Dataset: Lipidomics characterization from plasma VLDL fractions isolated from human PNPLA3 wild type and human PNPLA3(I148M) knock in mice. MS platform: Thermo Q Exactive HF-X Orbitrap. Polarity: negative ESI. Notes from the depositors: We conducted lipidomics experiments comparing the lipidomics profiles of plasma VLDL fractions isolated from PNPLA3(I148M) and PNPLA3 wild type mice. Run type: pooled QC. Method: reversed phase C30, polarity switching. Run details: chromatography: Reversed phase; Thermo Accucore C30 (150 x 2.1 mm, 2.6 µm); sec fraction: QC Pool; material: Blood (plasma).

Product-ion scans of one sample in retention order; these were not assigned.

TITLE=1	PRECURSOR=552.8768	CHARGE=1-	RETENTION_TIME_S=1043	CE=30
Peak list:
537.4704,64
522.5333,42
508.5157,35
268.9080,17
241.0067,16
236.9471,14
210.9577,16
91.0210,72
77.0086,15
59.0127,100
//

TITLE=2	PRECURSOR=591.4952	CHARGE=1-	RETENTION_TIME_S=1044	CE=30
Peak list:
523.5112,71
353.9865,57
148.9978,47
98.0809,53
61.9874,74
59.0128,100
//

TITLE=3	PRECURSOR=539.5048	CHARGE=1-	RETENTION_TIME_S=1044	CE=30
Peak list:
539.5039,100
523.4561,49
509.5262,19
318.8337,19
310.2361,17
128.9825,14
125.8867,14
91.0210,52
75.0079,17
59.0128,36
//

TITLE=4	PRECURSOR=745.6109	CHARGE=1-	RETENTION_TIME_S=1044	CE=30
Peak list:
699.6024,100
282.2516,48
229.2281,47
114.9558,40
107.8544,40
96.9717,48
80.0327,41
//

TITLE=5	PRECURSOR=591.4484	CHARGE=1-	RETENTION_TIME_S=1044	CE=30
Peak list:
545.4387,45
523.5086,100
493.5006,42
353.1700,36
342.8589,38
340.6760,35
284.1660,34
139.8561,35
61.9871,40
59.0127,59
//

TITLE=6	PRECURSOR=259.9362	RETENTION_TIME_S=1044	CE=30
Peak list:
259.9362,100
248.9946,4
210.2415,76
162.1098,4
126.9040,10
61.9873,5
//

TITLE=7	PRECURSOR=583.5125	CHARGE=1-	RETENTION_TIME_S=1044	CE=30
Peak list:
563.5182,16
541.2844,15
364.3930,15
344.3928,13
311.1691,14
198.8107,15
93.0166,100
91.0209,32
85.0151,15
68.9372,14
//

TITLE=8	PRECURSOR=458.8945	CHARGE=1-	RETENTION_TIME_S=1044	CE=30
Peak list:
452.8951,15
381.1401,13
351.8113,14
344.8762,15
226.9930,13
211.0133,100
211.0005,49
150.0707,12
138.8743,12
59.9892,11
//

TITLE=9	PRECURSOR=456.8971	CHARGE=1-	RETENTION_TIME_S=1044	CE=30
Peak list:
384.7309,70
124.9570,54
93.0165,100
54.0624,56
53.0297,62
50.9698,49
//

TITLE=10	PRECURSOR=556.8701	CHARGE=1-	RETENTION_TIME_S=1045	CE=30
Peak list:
428.3679,36
151.8678,37
140.1385,32
93.0166,100
50.0471,40
//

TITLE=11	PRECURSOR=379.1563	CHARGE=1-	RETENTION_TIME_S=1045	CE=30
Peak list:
326.8191,6
311.1686,100
291.3003,6
174.9554,82
171.1335,6
160.0415,6
153.8178,7
113.0400,6
84.0630,6
64.0962,5
//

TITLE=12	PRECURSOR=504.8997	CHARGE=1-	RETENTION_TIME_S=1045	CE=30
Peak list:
411.0792,97
174.8985,82
134.9181,91
102.0727,78
99.0771,85
87.0876,100
//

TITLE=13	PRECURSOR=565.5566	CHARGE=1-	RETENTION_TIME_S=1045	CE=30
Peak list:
565.5552,65
535.5449,46
521.5284,8
455.7617,5
327.2823,5
210.8448,6
210.2646,84
178.0625,5
91.0209,7
59.0127,100
//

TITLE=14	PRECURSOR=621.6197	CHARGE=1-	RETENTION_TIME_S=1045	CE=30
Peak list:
621.6208,26
591.6080,25
471.7528,12
257.7434,13
210.7830,100
210.7705,52
108.9962,11
91.0210,24
59.0127,64
57.9702,12
//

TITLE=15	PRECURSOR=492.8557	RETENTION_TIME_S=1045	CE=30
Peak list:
374.3757,29
347.2065,26
256.2207,31
210.7826,52
210.7630,100
180.8732,21
98.0940,23
86.1102,26
59.0127,27
//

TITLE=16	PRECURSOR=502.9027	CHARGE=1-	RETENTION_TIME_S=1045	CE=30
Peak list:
435.8142,95
314.7861,94
280.3317,100
75.0592,90
64.9854,93
//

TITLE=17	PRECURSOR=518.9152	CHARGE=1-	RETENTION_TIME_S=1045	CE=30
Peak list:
219.7571,17
213.2023,19
212.2693,100
212.2567,48
176.0703,19
173.9644,20
147.1759,21
53.0251,20
//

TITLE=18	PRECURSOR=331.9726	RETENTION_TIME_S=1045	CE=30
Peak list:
283.7556,8
217.9794,39
207.8893,9
195.9969,17
154.0606,9
134.9903,8
128.0091,100
73.0395,8
60.9111,9
//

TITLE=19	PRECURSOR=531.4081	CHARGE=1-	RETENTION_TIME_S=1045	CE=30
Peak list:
494.3497,100
381.1512,85
203.2600,89
162.9384,83
64.0067,90
//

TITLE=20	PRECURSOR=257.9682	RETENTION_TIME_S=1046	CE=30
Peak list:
241.7575,6
229.9728,7
178.1046,5
171.9556,13
153.1075,5
145.9407,8
128.0092,100
91.1066,6
//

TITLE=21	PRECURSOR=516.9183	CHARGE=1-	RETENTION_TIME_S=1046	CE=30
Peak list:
302.5956,23
251.0650,14
211.6498,100
127.8864,11
98.6297,13
98.6261,11
87.3106,11
76.2393,12
64.5844,11
64.2575,12
//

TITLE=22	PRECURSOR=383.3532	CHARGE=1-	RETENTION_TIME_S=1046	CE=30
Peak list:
383.3535,100
359.0410,14
337.3473,25
325.1847,23
220.7999,14
210.7911,69
210.7782,90
201.0775,15
128.0096,16
59.0128,42
//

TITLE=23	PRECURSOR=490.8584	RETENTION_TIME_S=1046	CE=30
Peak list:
475.0920,37
288.2504,35
210.7862,100
210.7677,64
210.7620,71
126.0710,35
//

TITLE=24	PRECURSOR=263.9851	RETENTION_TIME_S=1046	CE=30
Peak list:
195.9968,4
128.0092,100
//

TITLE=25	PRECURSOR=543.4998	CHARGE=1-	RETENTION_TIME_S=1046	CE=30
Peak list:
445.4325,9
404.0404,9
320.6566,9
210.8333,100
210.8212,17
202.7864,10
177.1702,9
140.0751,9
91.0210,15
61.9101,9
//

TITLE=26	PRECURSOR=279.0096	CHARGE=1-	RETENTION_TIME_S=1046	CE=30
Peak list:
232.9247,9
128.0092,100
//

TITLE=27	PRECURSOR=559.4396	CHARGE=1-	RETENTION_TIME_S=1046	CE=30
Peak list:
383.0667,98
275.0191,100
244.0997,83
220.2175,88
140.9874,80
88.8799,83
//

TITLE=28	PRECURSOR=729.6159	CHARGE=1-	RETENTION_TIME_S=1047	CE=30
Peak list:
722.6934,78
683.6068,100
629.5630,71
601.3851,70
316.7169,70
255.8973,74
242.0780,76
229.9832,72
167.1535,72
143.9560,70
//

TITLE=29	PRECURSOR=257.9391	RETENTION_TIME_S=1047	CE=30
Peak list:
257.9389,100
206.9619,1
183.0139,1
171.9557,5
164.1353,1
142.1582,1
130.0651,2
128.0092,24
65.0074,1
61.0812,1
//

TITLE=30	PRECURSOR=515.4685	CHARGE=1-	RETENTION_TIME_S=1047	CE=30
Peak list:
497.8555,100
372.8795,88
286.2507,77
201.0806,85
199.7910,96
//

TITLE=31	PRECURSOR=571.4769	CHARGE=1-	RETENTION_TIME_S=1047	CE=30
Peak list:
544.8591,10
506.0530,10
416.4701,9
337.7884,12
293.1938,9
211.1747,100
165.7968,9
101.1364,8
75.9800,10
//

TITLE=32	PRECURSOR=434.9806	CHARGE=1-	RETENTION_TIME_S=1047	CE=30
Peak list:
410.3378,31
223.2416,32
211.1641,100
211.1416,38
194.8995,29
103.9854,28
93.1262,29
//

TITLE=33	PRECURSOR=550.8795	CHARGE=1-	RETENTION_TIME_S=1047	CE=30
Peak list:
521.5298,53
482.4651,38
474.9148,24
429.2434,26
167.9389,22
87.8910,26
59.0128,100
//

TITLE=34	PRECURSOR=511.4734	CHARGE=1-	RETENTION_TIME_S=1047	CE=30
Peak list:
511.4738,100
495.4223,32
211.9860,52
211.9733,35
111.8987,10
91.0210,23
85.0285,11
83.9674,10
72.9919,13
59.0128,17
//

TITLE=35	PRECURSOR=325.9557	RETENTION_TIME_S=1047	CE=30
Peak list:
288.2289,16
261.3221,14
219.9289,15
174.9554,18
170.1239,17
128.0092,100
60.9678,13
//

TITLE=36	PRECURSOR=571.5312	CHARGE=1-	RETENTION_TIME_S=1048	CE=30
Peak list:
512.5336,100
470.2904,92
237.9917,93
153.0011,94
82.8991,91
75.9085,98
//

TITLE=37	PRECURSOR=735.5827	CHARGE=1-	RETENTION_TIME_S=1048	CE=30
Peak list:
690.0038,88
414.3645,94
394.1397,89
297.3155,100
293.7425,95
144.0049,84
//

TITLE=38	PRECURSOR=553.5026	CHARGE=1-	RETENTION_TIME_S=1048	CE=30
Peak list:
553.5079,21
537.5129,15
537.4708,97
392.3290,11
248.1848,11
162.1940,11
99.0078,12
91.0209,100
59.0128,15
51.9329,11
//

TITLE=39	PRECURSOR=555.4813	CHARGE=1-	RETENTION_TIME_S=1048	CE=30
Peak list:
553.5590,11
535.4907,13
516.8191,13
502.7861,11
463.4507,26
306.2073,11
255.0898,14
232.9291,13
93.0167,100
91.0210,28
//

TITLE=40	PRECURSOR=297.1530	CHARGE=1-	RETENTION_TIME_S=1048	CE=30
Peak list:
297.1529,100
281.0160,3
260.8643,1
232.9246,1
210.8160,2
210.8034,8
186.9337,1
163.8386,1
160.9748,1
149.0085,2
//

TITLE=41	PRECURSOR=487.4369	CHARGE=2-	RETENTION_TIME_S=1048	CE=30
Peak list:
956.6107,15
585.9470,15
584.8250,14
394.6211,15
333.8630,14
302.6065,16
257.1519,15
212.7586,100
193.1024,14
68.8227,14
//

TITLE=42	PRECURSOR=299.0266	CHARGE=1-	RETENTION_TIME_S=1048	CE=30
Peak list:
299.0269,100
282.9949,75
181.0707,8
132.1364,8
59.0127,20
//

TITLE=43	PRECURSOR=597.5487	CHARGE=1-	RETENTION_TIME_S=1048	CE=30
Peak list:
597.5422,100
452.9036,49
378.8689,45
368.6757,47
354.1035,63
338.7549,53
271.7492,48
270.1119,44
93.0164,66
91.0208,92
//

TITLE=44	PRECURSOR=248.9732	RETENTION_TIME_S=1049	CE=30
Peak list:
248.9731,100
154.9729,1
112.9846,4
//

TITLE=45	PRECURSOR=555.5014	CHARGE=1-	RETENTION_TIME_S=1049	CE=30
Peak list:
555.4979,100
551.7087,6
535.4930,13
463.4518,10
211.0286,19
211.0149,45
211.0057,10
94.9740,6
93.0167,51
91.0210,21
//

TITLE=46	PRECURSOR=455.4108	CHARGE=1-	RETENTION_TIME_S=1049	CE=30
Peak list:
455.4100,100
425.4304,7
327.2657,6
325.1841,8
296.2550,6
177.9911,6
152.8736,6
91.0211,8
75.0076,9
59.0128,8
//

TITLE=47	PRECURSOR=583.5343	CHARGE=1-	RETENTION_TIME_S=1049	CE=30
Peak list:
583.5286,100
563.5225,24
533.8064,9
533.3550,10
345.9741,12
300.6703,10
212.8368,38
212.8237,29
93.0167,53
91.0210,19
//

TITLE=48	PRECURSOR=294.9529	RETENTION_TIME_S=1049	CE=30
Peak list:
236.1390,12
212.9750,12
212.9155,11
212.8329,12
212.8178,19
202.0437,12
158.9783,100
115.9196,34
100.9325,24
96.1063,12
//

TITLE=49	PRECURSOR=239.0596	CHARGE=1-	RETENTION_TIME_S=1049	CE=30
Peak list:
223.0280,100
102.9557,4
91.0211,5
//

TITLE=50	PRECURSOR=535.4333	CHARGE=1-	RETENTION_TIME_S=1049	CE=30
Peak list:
496.4435,41
467.4458,100
451.0294,43
435.2608,51
423.0985,46
414.7326,37
296.9765,37
243.0581,38
129.0753,38
110.1318,36
//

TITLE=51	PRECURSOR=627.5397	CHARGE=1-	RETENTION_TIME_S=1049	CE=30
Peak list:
596.8751,27
509.7527,27
509.0905,25
332.8493,28
311.8966,26
303.7168,32
210.2533,91
210.2321,100
91.0208,35
68.0877,25
//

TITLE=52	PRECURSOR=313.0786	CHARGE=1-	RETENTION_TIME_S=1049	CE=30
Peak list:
297.0473,5
91.0210,100
74.9897,7
//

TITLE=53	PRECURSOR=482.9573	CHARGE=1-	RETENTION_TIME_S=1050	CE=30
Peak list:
477.8254,27
467.3913,36
467.2253,27
454.1966,26
305.0409,25
298.7249,28
237.7345,27
91.0210,36
75.0076,40
59.0127,100
//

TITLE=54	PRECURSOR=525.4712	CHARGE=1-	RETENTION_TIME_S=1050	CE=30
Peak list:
509.4389,100
433.4425,10
93.0004,10
91.0210,94
76.1094,9
65.0471,9
59.0128,15
//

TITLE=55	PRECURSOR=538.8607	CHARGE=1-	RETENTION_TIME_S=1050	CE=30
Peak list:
523.4551,13
508.5186,32
421.7817,9
244.7204,8
205.1382,8
108.9575,8
93.9425,7
91.0210,13
59.0127,100
//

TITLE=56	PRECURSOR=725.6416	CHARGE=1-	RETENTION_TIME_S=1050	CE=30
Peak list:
607.3226,12
499.2997,9
479.5587,10
274.1188,9
257.2210,9
235.2955,9
234.7381,9
210.7526,100
154.9459,9
74.0026,9
//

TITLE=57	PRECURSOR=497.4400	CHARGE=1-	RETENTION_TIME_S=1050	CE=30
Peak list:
481.4081,100
453.4613,9
338.7043,8
314.0879,9
284.8673,8
242.8953,8
210.8481,96
91.0210,61
75.0076,12
59.0128,8
//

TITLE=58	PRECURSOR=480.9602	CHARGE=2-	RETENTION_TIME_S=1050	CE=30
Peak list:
451.4515,100
437.4359,12
435.4557,12
409.3109,40
344.8757,28
302.6072,18
214.5932,29
214.5826,19
210.8338,35
162.2196,12
//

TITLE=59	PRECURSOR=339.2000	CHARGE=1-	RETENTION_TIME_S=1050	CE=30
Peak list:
339.1998,100
321.8982,2
212.7973,9
212.7849,2
128.0089,2
56.0776,2
//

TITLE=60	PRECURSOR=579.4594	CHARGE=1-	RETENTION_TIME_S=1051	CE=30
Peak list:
549.5613,30
535.5449,22
524.0949,9
413.9890,8
395.4200,8
227.7661,8
224.0443,8
210.8977,100
59.0127,91
57.9841,8
//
